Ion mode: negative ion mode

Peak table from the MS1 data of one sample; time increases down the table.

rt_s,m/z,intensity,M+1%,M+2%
663,485.288,1.1e1,-,-
663,429.053,7.1e0,-,-
664,217.866,1.2e1,-,-
664,137.008,3.1e1,-,-
665,174.875,1.8e1,-,-
665,125.879,7.2e0,-,-
665,425.087,5.1e0,-,-
665,272.791,1.4e1,-,-
665,200.857,1.1e1,-,-
666,206.975,2.9e1,-,-
666,218.880,8.1e0,-,-
666,147.884,4.2e0,-,-
667,173.872,2.0e1,-,-
667,199.854,1.2e1,-,-
668,114.940,1.8e1,-,-
668,225.894,5.1e0,-,-
668,206.977,2.7e1,-,-
668,146.938,1.7e1,-,-
669,144.925,3.9e1,-,-
669,137.013,3.3e1,-,-
669,200.865,1.4e1,-,-
669,270.865,8.1e0,-,-
669,145.933,2.5e1,-,-
669,142.937,7.1e0,-,-
670,118.930,1.1e1,-,-
670,457.793,8.1e0,-,-
670,202.938,4.1e0,-,-
670,128.930,8.1e0,-,-
670,197.856,5.1e0,-,-
671,101.934,2.1e1,-,-
671,216.859,1.1e1,-,-
671,127.938,1.0e1,-,-
671,265.147,9.2e0,-,-
672,741.462,1.4e1,-,-
672,101.955,6.3e0,-,-
672,297.153,2.6e1,-,-
672,136.898,1.0e1,-,-
672,190.936,7.1e0,-,-
673,146.937,1.8e1,-,-
673,125.875,6.1e0,-,-
673,127.932,8.1e0,-,-
673,160.907,5.1e0,-,-
674,137.010,3.4e1,-,-
674,173.876,1.7e1,-,-
674,126.934,9.1e0,-,-
675,103.922,1.9e1,-,-
675,216.857,1.1e1,-,-
675,144.922,4.3e1,-,-
675,287.782,7.1e0,-,-
676,162.985,1.8e1,-,-
676,112.986,1.2e1,-,-
676,137.014,3.4e1,-,-
677,134.987,1.2e1,-,-
677,218.874,9.1e0,-,-
677,686.477,8.1e0,-,-
677,171.930,7.9e0,-,-
678,457.803,7.1e0,-,-
679,172.869,1.3e1,-,-
679,135.902,9.1e0,-,-
679,200.856,7.7e0,-,-
680,206.980,2.3e1,-,-
680,485.293,1.1e1,-,-
680,173.933,9.1e0,-,-
680,143.993,6.1e0,-,-
680,103.921,1.7e1,-,-
680,118.995,1.2e1,-,-
680,168.990,6.8e0,-,-
681,188.864,9.1e0,-,-
681,125.879,6.5e0,-,-
681,175.866,6.1e0,-,-
681,189.867,4.1e0,-,-
682,113.932,9.4e0,-,-
682,832.510,3.0e0,-,-
682,134.898,1.6e1,-,-
682,126.941,4.3e0,-,-
682,277.139,4.1e0,-,-
683,101.935,1.5e1,-,-
683,287.773,6.1e0,-,-
684,134.990,9.1e0,-,-
685,176.860,8.4e0,-,-
685,144.925,3.6e1,-,-
686,485.271,1.4e1,-,-
686,174.876,1.3e1,-,-
687,143.988,9.1e0,-,-
687,188.861,8.1e0,-,-
687,135.907,7.7e0,-,-
688,118.995,9.7e0,-,-
689,173.876,1.9e1,-,-
689,178.981,1.4e1,-,-
689,476.184,6.1e0,-,-
689,145.933,2.2e1,-,-
689,114.934,1.7e1,-,-
690,262.865,8.1e0,-,-
690,172.866,1.3e1,-,-
690,277.133,5.1e0,-,-
691,741.458,1.4e1,-,-
691,173.932,6.1e0,-,-
691,316.873,5.1e0,-,-
691,173.871,1.8e1,-,-
691,101.934,1.6e1,-,-
